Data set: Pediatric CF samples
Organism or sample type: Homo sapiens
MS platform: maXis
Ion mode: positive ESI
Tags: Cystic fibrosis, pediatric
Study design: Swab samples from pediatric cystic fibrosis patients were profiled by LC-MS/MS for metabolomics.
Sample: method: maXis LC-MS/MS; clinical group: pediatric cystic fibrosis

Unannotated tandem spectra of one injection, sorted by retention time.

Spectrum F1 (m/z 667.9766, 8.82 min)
[666.442, 462]
[665.432, 931]
[621.410, 250]
[541.394, 296]
[505.329, 296]
[465.337, 299]
[447.283, 490]
[407.297, 255]
[389.251, 418]
[365.133, 999]
[325.194, 326]
[309.229, 242]
[291.216, 377]
[233.173, 686]
[186.125, 451]
[175.131, 580]
[117.092, 773]
[115.077, 415]

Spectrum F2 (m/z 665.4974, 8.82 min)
[663.453, 270]
[663.408, 169]
[563.374, 205]
[505.338, 182]
[447.299, 151]
[389.250, 276]
[366.134, 149]
[365.132, 486]
[349.254, 206]
[331.227, 158]
[325.191, 193]
[291.216, 360]
[234.176, 184]
[233.174, 611]
[186.122, 175]
[175.132, 999]
[117.091, 370]
[115.075, 216]

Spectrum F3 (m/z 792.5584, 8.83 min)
[790.529, 241]
[789.542, 496]
[777.528, 148]
[776.529, 361]
[775.533, 999]
[635.383, 218]
[605.548, 313]
[552.318, 324]
[551.316, 379]
[363.142, 170]
[337.096, 331]
[283.174, 132]
[275.093, 147]
[273.213, 160]
[231.059, 138]
[185.074, 262]
[184.071, 770]
[141.162, 261]

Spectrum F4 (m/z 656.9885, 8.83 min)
[655.445, 387]
[655.359, 439]
[643.455, 725]
[389.240, 270]
[365.130, 250]
[349.263, 268]
[339.108, 248]
[310.283, 298]
[309.280, 371]
[293.225, 234]
[291.215, 298]
[272.173, 228]
[177.114, 521]
[175.133, 999]
[158.962, 236]
[157.123, 407]
[117.092, 966]
[115.077, 274]

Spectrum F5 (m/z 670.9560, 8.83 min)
[670.955, 999]
[667.973, 130]
[653.534, 92]
[621.417, 149]
[563.366, 181]
[506.337, 91]
[447.288, 304]
[390.258, 127]
[389.245, 118]
[366.139, 143]
[365.133, 302]
[233.177, 171]
[215.153, 102]
[197.109, 110]
[186.125, 103]
[175.134, 99]
[157.102, 118]
[117.093, 140]

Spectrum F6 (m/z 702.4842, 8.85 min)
[702.487, 364]
[699.444, 22]
[687.480, 48]
[670.450, 47]
[339.286, 31]
[337.106, 25]
[311.283, 36]
[310.279, 28]
[227.117, 22]
[189.109, 30]
[187.068, 24]
[184.073, 999]
[163.074, 47]
[143.107, 28]
[135.115, 25]
[125.001, 33]
[105.035, 29]
[89.057, 31]

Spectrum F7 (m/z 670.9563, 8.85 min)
[670.959, 999]
[668.495, 168]
[621.416, 104]
[505.332, 197]
[448.293, 138]
[447.300, 124]
[389.247, 175]
[366.139, 103]
[365.133, 160]
[331.213, 107]
[325.193, 191]
[313.195, 207]
[302.210, 104]
[233.166, 168]
[175.137, 187]
[157.100, 165]
[137.098, 129]
[117.092, 264]

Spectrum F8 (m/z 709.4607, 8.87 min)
[709.461, 999]
[707.485, 71]
[706.401, 64]
[437.229, 43]
[401.288, 128]
[366.140, 115]
[365.137, 531]
[358.266, 34]
[357.259, 115]
[337.106, 45]
[323.086, 58]
[283.263, 56]
[279.057, 75]
[227.127, 33]
[186.076, 31]
[184.071, 98]
[169.120, 31]
[163.075, 34]

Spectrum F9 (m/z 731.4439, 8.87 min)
[731.442, 999]
[729.491, 39]
[729.446, 37]
[687.443, 83]
[451.309, 24]
[427.281, 31]
[399.237, 29]
[369.189, 26]
[366.139, 37]
[365.139, 36]
[339.295, 33]
[337.288, 28]
[337.099, 30]
[309.274, 40]
[301.215, 54]
[275.189, 27]
[184.072, 239]
[125.002, 35]

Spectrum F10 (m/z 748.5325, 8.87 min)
[746.473, 177]
[745.496, 342]
[733.503, 117]
[732.513, 249]
[731.503, 999]
[605.548, 187]
[591.345, 125]
[459.275, 140]
[415.242, 209]
[371.221, 110]
[365.135, 209]
[337.104, 192]
[273.246, 223]
[239.146, 120]
[213.050, 118]
[184.074, 589]
[177.112, 211]
[169.026, 120]

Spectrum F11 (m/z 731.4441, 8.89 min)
[731.442, 999]
[729.459, 29]
[729.414, 38]
[728.529, 20]
[688.445, 46]
[687.447, 60]
[608.314, 17]
[499.344, 23]
[339.288, 33]
[337.097, 26]
[309.148, 26]
[305.103, 24]
[245.225, 20]
[227.123, 22]
[205.117, 19]
[184.072, 166]
[155.106, 18]
[141.174, 21]

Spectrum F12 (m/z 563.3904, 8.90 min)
[563.397, 114]
[561.365, 53]
[560.423, 56]
[325.197, 69]
[310.293, 46]
[309.283, 76]
[267.157, 150]
[255.230, 49]
[251.128, 216]
[249.145, 76]
[221.087, 76]
[215.130, 56]
[211.059, 67]
[208.141, 112]
[207.135, 999]
[207.098, 275]
[180.068, 46]
[165.090, 172]

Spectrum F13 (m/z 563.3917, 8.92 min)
[561.384, 52]
[560.407, 53]
[337.237, 70]
[310.280, 141]
[309.276, 999]
[268.154, 50]
[267.157, 150]
[266.144, 58]
[251.123, 270]
[249.142, 46]
[208.135, 71]
[207.134, 879]
[207.100, 155]
[179.066, 49]
[166.092, 42]
[165.089, 89]
[137.096, 65]
[124.049, 41]

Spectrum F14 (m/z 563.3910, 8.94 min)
[563.385, 39]
[310.281, 176]
[309.278, 999]
[267.155, 53]
[251.125, 97]
[249.144, 60]
[208.136, 53]
[207.134, 378]
[207.099, 96]
[165.086, 45]

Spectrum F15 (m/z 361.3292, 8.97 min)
[323.272, 53]
[283.256, 32]
[278.135, 27]
[217.047, 27]
[201.086, 36]
[184.882, 41]
[164.075, 182]
[163.122, 38]
[163.078, 525]
[137.063, 39]
[134.115, 42]
[111.077, 32]
[106.064, 39]
[106.035, 134]
[105.033, 999]

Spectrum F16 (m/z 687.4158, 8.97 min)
[687.417, 999]
[685.530, 30]
[685.470, 204]
[685.364, 31]
[684.477, 54]
[643.465, 31]
[391.240, 34]
[350.054, 34]
[337.103, 32]
[319.225, 31]
[309.237, 33]
[305.092, 35]
[297.280, 157]
[277.210, 35]
[211.117, 35]
[143.110, 40]
[95.050, 30]
[89.057, 36]

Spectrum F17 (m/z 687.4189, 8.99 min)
[687.415, 999]
[685.460, 114]
[668.582, 29]
[611.402, 35]
[527.455, 55]
[505.342, 45]
[495.428, 30]
[447.296, 34]
[346.105, 27]
[335.222, 38]
[327.223, 84]
[309.277, 42]
[305.079, 28]
[234.177, 38]
[177.162, 31]
[175.136, 47]
[159.113, 27]
[155.109, 33]

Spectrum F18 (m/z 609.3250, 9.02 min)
[609.323, 718]
[607.375, 58]
[606.412, 47]
[554.260, 74]
[553.262, 242]
[507.260, 65]
[497.202, 104]
[480.263, 55]
[479.262, 112]
[423.197, 77]
[413.372, 117]
[395.365, 176]
[328.226, 190]
[327.224, 999]
[310.279, 215]
[309.277, 706]
[275.049, 42]
[121.105, 87]

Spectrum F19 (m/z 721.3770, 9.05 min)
[721.372, 999]
[719.384, 63]
[719.358, 50]
[681.473, 63]
[665.299, 94]
[621.325, 50]
[620.311, 50]
[593.332, 58]
[591.325, 52]
[563.254, 56]
[561.327, 50]
[542.504, 78]
[534.311, 65]
[533.315, 85]
[337.104, 148]
[291.119, 54]
[226.080, 55]
[133.085, 58]

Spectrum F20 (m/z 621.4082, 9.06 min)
[621.409, 999]
[619.465, 138]
[619.395, 137]
[551.312, 155]
[481.252, 87]
[437.225, 101]
[419.218, 137]
[393.194, 98]
[357.255, 359]
[337.105, 460]
[333.194, 89]
[313.232, 182]
[279.057, 109]
[239.019, 91]
[221.088, 101]
[184.073, 161]
[167.114, 145]
[87.048, 99]

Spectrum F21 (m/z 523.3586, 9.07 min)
[523.352, 999]
[521.452, 113]
[521.379, 155]
[463.357, 132]
[377.322, 98]
[313.267, 130]
[310.281, 286]
[309.275, 704]
[267.112, 217]
[254.289, 116]
[253.134, 113]
[239.229, 149]
[211.098, 130]
[164.914, 101]
[153.092, 118]
[151.065, 104]
[143.069, 100]
[123.049, 129]

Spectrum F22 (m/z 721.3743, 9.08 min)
[721.375, 999]
[719.503, 83]
[665.300, 52]
[651.331, 51]
[619.286, 58]
[594.331, 52]
[591.252, 49]
[540.424, 54]
[533.310, 45]
[504.289, 46]
[367.120, 54]
[337.097, 78]
[316.009, 46]
[314.988, 56]
[283.256, 52]
[233.043, 63]
[229.148, 49]
[184.077, 167]

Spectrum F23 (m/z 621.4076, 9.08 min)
[621.409, 999]
[619.432, 201]
[567.279, 89]
[549.262, 77]
[437.231, 112]
[401.292, 207]
[393.197, 81]
[357.262, 254]
[337.102, 329]
[313.242, 127]
[295.081, 208]
[285.024, 241]
[279.064, 79]
[267.081, 132]
[257.023, 103]
[239.017, 92]
[229.158, 112]
[211.089, 95]

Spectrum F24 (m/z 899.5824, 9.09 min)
[899.580, 999]
[897.664, 144]
[896.739, 165]
[896.528, 154]
[878.595, 87]
[848.393, 95]
[618.517, 89]
[499.363, 101]
[369.125, 89]
[325.277, 87]
[287.158, 89]
[283.264, 619]
[229.150, 89]
[227.124, 88]
[194.107, 93]
[177.113, 120]
[139.101, 105]
[133.085, 89]

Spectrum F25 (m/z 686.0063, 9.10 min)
[684.479, 471]
[683.465, 393]
[683.411, 696]
[682.543, 418]
[682.482, 649]
[493.245, 531]
[365.132, 808]
[351.076, 515]
[345.251, 384]
[327.224, 571]
[305.096, 375]
[261.107, 393]
[233.178, 621]
[219.169, 371]
[195.980, 425]
[175.133, 999]
[122.101, 421]
[117.092, 709]

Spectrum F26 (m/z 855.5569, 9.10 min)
[855.553, 999]
[853.716, 89]
[852.698, 86]
[852.525, 94]
[835.563, 150]
[551.316, 172]
[507.391, 86]
[499.369, 91]
[337.100, 87]
[327.282, 113]
[317.211, 125]
[291.228, 92]
[284.263, 242]
[283.262, 619]
[243.157, 88]
[184.075, 92]
[133.085, 160]
[89.059, 105]

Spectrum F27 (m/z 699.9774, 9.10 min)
[699.978, 972]
[697.510, 252]
[697.428, 243]
[687.469, 191]
[611.340, 477]
[563.363, 241]
[505.341, 287]
[447.293, 306]
[445.279, 194]
[367.065, 406]
[349.052, 339]
[313.196, 258]
[291.217, 259]
[233.173, 411]
[186.127, 194]
[184.072, 999]
[175.132, 304]
[117.094, 191]

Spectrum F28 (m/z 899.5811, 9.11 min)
[899.578, 999]
[896.752, 205]
[896.633, 79]
[878.609, 127]
[601.234, 82]
[555.337, 122]
[523.354, 110]
[478.377, 96]
[476.305, 85]
[447.304, 95]
[365.143, 83]
[311.700, 98]
[283.261, 465]
[269.124, 90]
[221.138, 78]
[197.085, 82]
[137.093, 83]
[127.113, 94]

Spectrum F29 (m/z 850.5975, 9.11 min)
[850.593, 123]
[848.583, 89]
[847.444, 97]
[834.595, 200]
[833.571, 650]
[539.250, 97]
[467.159, 119]
[327.229, 100]
[291.197, 92]
[284.262, 170]
[283.264, 999]
[273.239, 105]
[271.262, 88]
[221.140, 109]
[175.111, 84]
[161.122, 110]
[157.122, 89]
[133.084, 162]

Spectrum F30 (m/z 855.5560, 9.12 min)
[855.564, 879]
[853.715, 236]
[853.606, 125]
[853.456, 160]
[852.703, 236]
[670.398, 88]
[625.445, 78]
[552.327, 106]
[551.300, 102]
[504.346, 82]
[389.245, 79]
[349.100, 80]
[327.189, 119]
[284.265, 175]
[283.262, 999]
[184.073, 238]
[183.132, 121]
[181.114, 84]

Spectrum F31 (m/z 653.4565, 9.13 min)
[653.456, 95]
[651.440, 43]
[651.388, 65]
[651.321, 78]
[650.320, 94]
[632.828, 39]
[444.318, 44]
[338.107, 183]
[337.102, 999]
[283.170, 50]
[261.172, 62]
[260.116, 41]
[233.173, 42]
[203.130, 56]
[200.118, 46]
[158.129, 41]
[95.085, 37]
[87.043, 63]

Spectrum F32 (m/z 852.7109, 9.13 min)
[852.709, 377]
[850.466, 77]
[849.488, 87]
[834.579, 83]
[833.577, 266]
[565.428, 113]
[551.319, 89]
[547.348, 100]
[503.295, 85]
[443.291, 95]
[431.307, 77]
[327.227, 76]
[287.256, 122]
[284.267, 272]
[283.262, 999]
[215.143, 84]
[184.073, 161]
[177.110, 91]

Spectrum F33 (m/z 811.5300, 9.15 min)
[811.534, 999]
[809.586, 137]
[808.693, 180]
[807.546, 97]
[790.558, 119]
[641.487, 106]
[630.357, 105]
[503.306, 107]
[448.219, 103]
[387.288, 111]
[337.104, 192]
[309.275, 95]
[284.265, 298]
[283.261, 979]
[271.260, 100]
[184.071, 545]
[157.121, 116]
[109.101, 155]

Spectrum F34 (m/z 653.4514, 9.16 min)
[651.524, 99]
[651.467, 53]
[651.410, 83]
[651.353, 142]
[650.446, 54]
[510.493, 48]
[413.375, 59]
[391.115, 51]
[371.774, 49]
[338.106, 194]
[337.272, 73]
[337.103, 999]
[303.223, 49]
[278.989, 86]
[227.112, 44]
[203.123, 51]
[166.123, 42]
[133.084, 52]

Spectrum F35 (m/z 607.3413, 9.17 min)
[607.346, 999]
[605.429, 107]
[605.318, 114]
[554.259, 290]
[553.269, 683]
[551.287, 185]
[507.270, 114]
[497.202, 355]
[441.127, 206]
[355.137, 180]
[309.276, 124]
[253.065, 292]
[227.096, 121]
[209.078, 256]
[206.196, 103]
[159.118, 133]
[153.017, 149]
[113.148, 121]

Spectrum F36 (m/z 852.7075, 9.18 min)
[852.696, 206]
[850.514, 137]
[849.629, 155]
[833.583, 183]
[810.013, 118]
[792.412, 117]
[524.371, 105]
[415.337, 118]
[359.340, 116]
[337.097, 124]
[315.287, 126]
[284.273, 171]
[283.267, 999]
[199.124, 115]
[197.103, 184]
[189.074, 112]
[184.067, 125]
[133.086, 314]

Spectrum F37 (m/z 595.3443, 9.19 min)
[595.343, 999]
[593.509, 9]
[593.334, 12]
[541.294, 9]
[540.289, 45]
[539.283, 191]
[522.271, 9]
[521.279, 11]
[483.219, 23]
[466.210, 15]
[465.204, 42]
[259.032, 10]
[258.034, 10]
[257.029, 12]
[240.031, 10]
[199.131, 8]
[113.093, 7]
[81.076, 8]

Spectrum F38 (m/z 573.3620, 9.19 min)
[571.400, 43]
[413.382, 43]
[261.026, 56]
[258.034, 76]
[257.028, 999]
[243.011, 52]
[239.016, 236]
[211.024, 257]
[193.015, 100]
[184.032, 63]
[183.029, 205]
[173.102, 42]
[171.029, 249]
[167.035, 40]
[165.018, 180]
[153.018, 45]
[139.037, 109]
[95.088, 42]

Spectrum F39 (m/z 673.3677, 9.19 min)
[673.367, 999]
[671.458, 28]
[657.464, 25]
[619.317, 24]
[618.315, 34]
[617.314, 101]
[599.296, 27]
[571.294, 30]
[543.225, 34]
[499.237, 27]
[487.171, 32]
[408.208, 86]
[407.203, 393]
[351.146, 54]
[277.063, 29]
[251.133, 28]
[184.077, 25]
[101.060, 24]

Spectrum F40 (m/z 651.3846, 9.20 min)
[409.126, 143]
[353.073, 35]
[338.107, 109]
[337.103, 524]
[335.055, 157]
[325.204, 58]
[297.001, 150]
[278.989, 999]
[267.165, 39]
[250.995, 35]
[232.985, 64]
[225.010, 41]
[211.092, 60]
[207.007, 107]
[188.993, 54]
[173.113, 57]
[153.091, 57]
[123.114, 40]

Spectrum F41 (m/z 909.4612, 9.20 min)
[907.608, 93]
[907.547, 74]
[674.368, 75]
[673.361, 66]
[647.493, 56]
[609.311, 60]
[607.339, 58]
[597.344, 115]
[596.349, 334]
[595.343, 999]
[594.341, 48]
[593.336, 95]
[515.307, 45]
[383.318, 46]
[337.103, 87]
[293.040, 49]
[184.071, 53]
[164.921, 46]

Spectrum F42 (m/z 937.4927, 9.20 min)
[935.566, 69]
[922.614, 60]
[921.619, 133]
[683.753, 69]
[597.348, 58]
[596.355, 419]
[595.342, 999]
[593.323, 60]
[497.363, 99]
[355.285, 82]
[309.202, 55]
[283.260, 157]
[221.141, 72]
[200.953, 55]
[175.133, 52]
[161.118, 53]
[133.088, 81]
[87.047, 54]

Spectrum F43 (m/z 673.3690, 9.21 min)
[673.370, 999]
[671.440, 37]
[617.299, 108]
[572.297, 32]
[543.234, 80]
[487.174, 31]
[408.205, 41]
[407.202, 370]
[379.205, 57]
[353.200, 41]
[351.154, 46]
[279.119, 182]
[260.061, 33]
[251.124, 63]
[223.060, 59]
[184.073, 35]
[149.058, 36]
[111.044, 29]

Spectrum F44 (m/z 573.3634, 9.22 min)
[571.430, 198]
[365.132, 118]
[361.191, 92]
[333.198, 91]
[291.148, 87]
[257.027, 999]
[239.018, 232]
[238.992, 86]
[237.001, 245]
[227.087, 96]
[227.019, 109]
[211.023, 198]
[210.023, 95]
[209.007, 284]
[183.026, 240]
[171.029, 650]
[169.008, 91]
[147.123, 95]

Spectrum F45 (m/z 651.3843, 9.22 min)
[649.436, 71]
[648.472, 56]
[465.185, 42]
[409.126, 135]
[353.060, 95]
[338.108, 112]
[337.105, 450]
[335.053, 143]
[297.000, 162]
[278.989, 999]
[263.069, 120]
[260.978, 49]
[250.992, 72]
[232.984, 122]
[227.124, 44]
[207.003, 179]
[204.987, 61]
[188.995, 50]

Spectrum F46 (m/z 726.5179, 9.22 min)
[724.554, 310]
[724.485, 256]
[724.382, 198]
[723.564, 206]
[723.496, 429]
[622.407, 292]
[621.317, 344]
[545.376, 167]
[543.443, 222]
[465.342, 284]
[447.295, 185]
[349.258, 223]
[331.222, 192]
[273.181, 263]
[233.176, 457]
[175.130, 708]
[117.093, 999]
[115.076, 214]

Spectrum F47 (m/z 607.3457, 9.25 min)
[607.342, 999]
[605.378, 84]
[605.329, 108]
[552.278, 125]
[551.290, 215]
[549.268, 112]
[507.291, 115]
[495.209, 119]
[479.263, 102]
[379.364, 146]
[379.230, 93]
[271.013, 94]
[255.232, 127]
[247.129, 79]
[195.188, 78]
[143.067, 99]
[142.172, 83]
[139.038, 81]

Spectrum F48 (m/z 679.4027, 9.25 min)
[679.402, 999]
[677.449, 158]
[677.386, 58]
[676.384, 42]
[623.341, 85]
[489.191, 42]
[366.138, 62]
[365.135, 473]
[337.105, 124]
[310.283, 45]
[306.075, 45]
[277.067, 51]
[260.233, 38]
[250.080, 35]
[199.134, 74]
[121.069, 35]
[109.100, 56]
[93.067, 39]

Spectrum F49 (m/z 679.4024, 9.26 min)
[679.401, 999]
[677.431, 55]
[676.380, 28]
[662.608, 30]
[625.327, 25]
[624.346, 46]
[623.344, 95]
[549.259, 22]
[498.452, 30]
[365.184, 19]
[365.135, 170]
[338.107, 25]
[337.106, 115]
[310.281, 32]
[309.277, 48]
[263.193, 19]
[206.126, 23]
[199.131, 42]

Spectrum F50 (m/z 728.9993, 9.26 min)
[728.998, 999]
[726.478, 326]
[622.427, 172]
[563.370, 197]
[505.335, 204]
[447.290, 283]
[389.243, 319]
[313.202, 181]
[309.226, 157]
[273.185, 167]
[244.161, 185]
[233.172, 369]
[215.143, 159]
[186.121, 231]
[175.132, 225]
[118.096, 178]
[117.090, 297]
[115.074, 170]

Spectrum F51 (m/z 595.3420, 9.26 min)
[595.341, 999]
[593.519, 96]
[593.408, 64]
[593.326, 386]
[592.428, 56]
[540.292, 57]
[539.273, 81]
[537.263, 143]
[521.383, 60]
[483.219, 57]
[465.220, 87]
[327.209, 59]
[310.317, 67]
[277.221, 61]
[262.997, 55]
[199.134, 70]
[157.120, 75]
[135.040, 52]

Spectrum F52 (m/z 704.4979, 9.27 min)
[702.531, 160]
[701.512, 203]
[701.440, 197]
[687.480, 186]
[543.450, 113]
[542.438, 465]
[541.458, 241]
[540.461, 398]
[511.286, 111]
[369.085, 110]
[366.143, 108]
[365.135, 240]
[351.072, 134]
[317.005, 127]
[199.136, 119]
[185.074, 160]
[184.075, 999]
[156.102, 121]

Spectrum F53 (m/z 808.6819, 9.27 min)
[808.682, 98]
[806.563, 73]
[806.007, 86]
[789.542, 164]
[629.498, 60]
[625.530, 52]
[601.517, 53]
[309.291, 54]
[284.268, 198]
[283.263, 999]
[221.059, 56]
[207.997, 83]
[185.082, 51]
[184.073, 153]
[177.106, 72]
[133.088, 59]
[131.071, 56]
[93.067, 52]

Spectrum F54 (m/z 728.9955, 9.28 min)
[728.995, 999]
[726.514, 180]
[726.479, 141]
[726.023, 161]
[621.414, 140]
[563.377, 240]
[505.330, 360]
[447.293, 340]
[389.252, 266]
[302.209, 168]
[291.212, 215]
[233.174, 202]
[215.141, 188]
[186.121, 337]
[175.132, 157]
[157.121, 140]
[157.100, 148]
[117.090, 128]

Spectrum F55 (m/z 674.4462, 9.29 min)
[672.459, 151]
[671.481, 152]
[509.272, 203]
[435.205, 370]
[407.199, 364]
[379.138, 999]
[351.143, 135]
[333.133, 226]
[323.076, 655]
[306.147, 128]
[305.065, 589]
[303.116, 135]
[279.120, 149]
[278.072, 132]
[277.070, 410]
[251.122, 210]
[249.081, 183]
[79.054, 142]

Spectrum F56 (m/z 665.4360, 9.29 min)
[665.432, 999]
[663.472, 71]
[663.382, 109]
[662.930, 67]
[662.443, 98]
[393.202, 90]
[365.135, 146]
[358.264, 84]
[353.230, 72]
[325.197, 143]
[284.261, 119]
[283.265, 89]
[243.094, 67]
[215.018, 133]
[197.010, 177]
[177.111, 71]
[151.012, 77]
[105.072, 67]

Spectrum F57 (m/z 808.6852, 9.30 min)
[808.693, 184]
[806.555, 60]
[805.569, 77]
[790.541, 52]
[789.540, 132]
[627.538, 79]
[481.253, 52]
[479.396, 63]
[467.250, 54]
[284.263, 198]
[283.262, 999]
[247.211, 58]
[231.125, 54]
[207.993, 80]
[184.072, 176]
[165.166, 53]
[133.082, 52]
[105.068, 91]

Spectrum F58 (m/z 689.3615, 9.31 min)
[689.363, 999]
[687.487, 249]
[687.422, 376]
[686.489, 200]
[633.323, 160]
[633.298, 133]
[498.270, 85]
[497.269, 319]
[480.261, 111]
[479.260, 838]
[423.195, 95]
[395.198, 95]
[345.154, 76]
[309.284, 78]
[233.026, 102]
[215.018, 195]
[197.006, 397]
[151.004, 93]

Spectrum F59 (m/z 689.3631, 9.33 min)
[689.363, 999]
[687.486, 254]
[687.435, 228]
[687.401, 119]
[634.318, 125]
[633.293, 110]
[497.268, 360]
[480.266, 178]
[479.261, 594]
[423.191, 175]
[395.220, 134]
[349.187, 88]
[337.123, 106]
[309.278, 134]
[225.078, 96]
[216.027, 105]
[215.015, 80]
[197.003, 181]

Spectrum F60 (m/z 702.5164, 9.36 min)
[702.510, 135]
[700.506, 57]
[700.431, 72]
[699.434, 121]
[687.499, 83]
[542.463, 87]
[542.438, 63]
[541.462, 220]
[540.462, 607]
[505.336, 91]
[425.158, 67]
[369.270, 67]
[364.261, 131]
[341.289, 59]
[283.257, 78]
[185.076, 83]
[184.074, 999]
[137.111, 58]

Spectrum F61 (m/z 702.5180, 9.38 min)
[700.479, 124]
[699.447, 314]
[609.319, 107]
[585.400, 144]
[542.436, 159]
[541.465, 200]
[540.460, 999]
[479.200, 98]
[350.052, 89]
[340.286, 108]
[339.294, 138]
[337.275, 100]
[221.133, 90]
[213.014, 119]
[207.099, 94]
[184.072, 762]
[169.027, 111]
[163.077, 108]

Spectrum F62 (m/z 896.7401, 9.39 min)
[896.736, 340]
[894.665, 146]
[894.491, 117]
[893.635, 140]
[624.396, 94]
[583.262, 93]
[459.315, 133]
[329.325, 93]
[315.287, 110]
[291.211, 101]
[285.265, 89]
[284.264, 449]
[283.264, 999]
[201.156, 97]
[183.111, 115]
[178.135, 95]
[177.111, 230]
[133.093, 100]

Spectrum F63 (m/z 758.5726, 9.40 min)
[755.566, 97]
[755.452, 98]
[737.508, 106]
[561.512, 75]
[560.507, 134]
[542.501, 200]
[505.335, 76]
[300.287, 78]
[278.253, 78]
[261.240, 134]
[260.238, 285]
[243.209, 145]
[233.174, 93]
[189.163, 88]
[184.071, 999]
[146.983, 77]
[143.110, 84]
[115.078, 78]

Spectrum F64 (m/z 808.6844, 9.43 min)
[808.683, 184]
[806.587, 83]
[805.493, 67]
[790.533, 63]
[505.353, 65]
[465.289, 57]
[377.743, 60]
[328.312, 84]
[309.184, 57]
[284.262, 244]
[283.262, 999]
[282.245, 72]
[221.143, 52]
[209.118, 57]
[184.075, 257]
[177.118, 64]
[146.982, 139]
[93.069, 62]

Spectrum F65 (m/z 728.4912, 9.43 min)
[728.485, 999]
[726.561, 495]
[725.563, 325]
[725.504, 318]
[725.014, 224]
[585.409, 380]
[563.386, 218]
[503.314, 245]
[447.296, 389]
[387.230, 366]
[271.150, 243]
[243.178, 232]
[214.137, 397]
[201.170, 265]
[184.074, 487]
[157.123, 278]
[115.075, 360]
[99.076, 206]

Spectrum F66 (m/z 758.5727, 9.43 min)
[756.562, 111]
[756.430, 122]
[755.566, 102]
[755.434, 148]
[621.410, 81]
[560.507, 95]
[542.445, 68]
[459.323, 84]
[456.331, 100]
[389.248, 101]
[261.238, 84]
[260.238, 182]
[245.225, 79]
[184.072, 999]
[175.130, 74]
[143.105, 199]
[108.083, 83]
[81.032, 76]

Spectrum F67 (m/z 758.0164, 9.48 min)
[758.021, 918]
[755.532, 355]
[723.561, 123]
[722.564, 323]
[679.460, 195]
[577.492, 142]
[576.493, 190]
[563.373, 136]
[560.497, 264]
[505.336, 255]
[389.258, 145]
[291.217, 152]
[267.269, 126]
[233.179, 291]
[186.129, 138]
[184.073, 999]
[175.129, 255]
[157.120, 131]

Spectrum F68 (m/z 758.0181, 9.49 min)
[758.019, 999]
[755.529, 208]
[737.504, 176]
[722.549, 305]
[679.464, 134]
[563.371, 133]
[560.497, 254]
[542.488, 168]
[503.316, 154]
[447.292, 233]
[389.251, 186]
[273.185, 232]
[233.177, 215]
[215.143, 195]
[186.120, 237]
[184.071, 480]
[175.130, 199]
[115.072, 104]

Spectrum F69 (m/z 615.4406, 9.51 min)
[615.444, 999]
[613.463, 134]
[613.416, 105]
[443.365, 32]
[441.312, 35]
[427.355, 33]
[361.208, 34]
[335.182, 34]
[319.235, 33]
[312.326, 36]
[309.273, 33]
[287.192, 33]
[283.258, 57]
[267.173, 37]
[225.140, 37]
[163.110, 32]
[157.102, 35]
[149.057, 31]

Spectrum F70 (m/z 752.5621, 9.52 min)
[752.560, 234]
[737.508, 252]
[679.458, 224]
[465.343, 245]
[447.285, 211]
[425.305, 258]
[407.298, 222]
[389.252, 281]
[367.266, 274]
[309.226, 245]
[291.214, 374]
[244.170, 204]
[233.174, 999]
[215.143, 280]
[175.133, 973]
[157.122, 621]
[117.090, 846]
[115.075, 427]

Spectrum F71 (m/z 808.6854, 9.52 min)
[808.690, 181]
[806.605, 73]
[806.547, 99]
[805.567, 94]
[805.422, 52]
[789.533, 79]
[749.500, 70]
[373.284, 58]
[284.266, 59]
[283.263, 999]
[275.205, 59]
[227.245, 71]
[213.127, 57]
[184.073, 259]
[183.137, 58]
[177.114, 81]
[146.984, 111]
[133.082, 75]

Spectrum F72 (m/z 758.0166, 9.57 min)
[758.016, 999]
[755.547, 283]
[755.040, 144]
[679.461, 106]
[621.417, 154]
[564.382, 94]
[563.372, 128]
[505.331, 196]
[447.292, 358]
[389.250, 210]
[291.214, 166]
[233.173, 162]
[215.144, 135]
[186.124, 202]
[184.072, 366]
[175.130, 151]
[157.120, 183]
[117.090, 243]

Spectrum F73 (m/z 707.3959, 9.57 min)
[707.395, 999]
[705.497, 18]
[705.385, 41]
[653.372, 18]
[652.343, 27]
[651.339, 163]
[578.271, 34]
[577.273, 79]
[522.193, 16]
[505.278, 47]
[365.131, 27]
[357.253, 17]
[343.225, 19]
[315.031, 19]
[313.014, 22]
[296.004, 23]
[249.000, 18]
[184.073, 48]

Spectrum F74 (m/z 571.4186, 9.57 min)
[571.418, 999]
[569.452, 70]
[569.398, 72]
[569.362, 74]
[569.332, 69]
[414.324, 65]
[364.394, 72]
[351.247, 93]
[265.226, 95]
[263.243, 75]
[220.189, 74]
[219.174, 73]
[185.135, 78]
[161.088, 84]
[152.067, 76]
[151.114, 83]
[149.094, 71]
[109.104, 74]
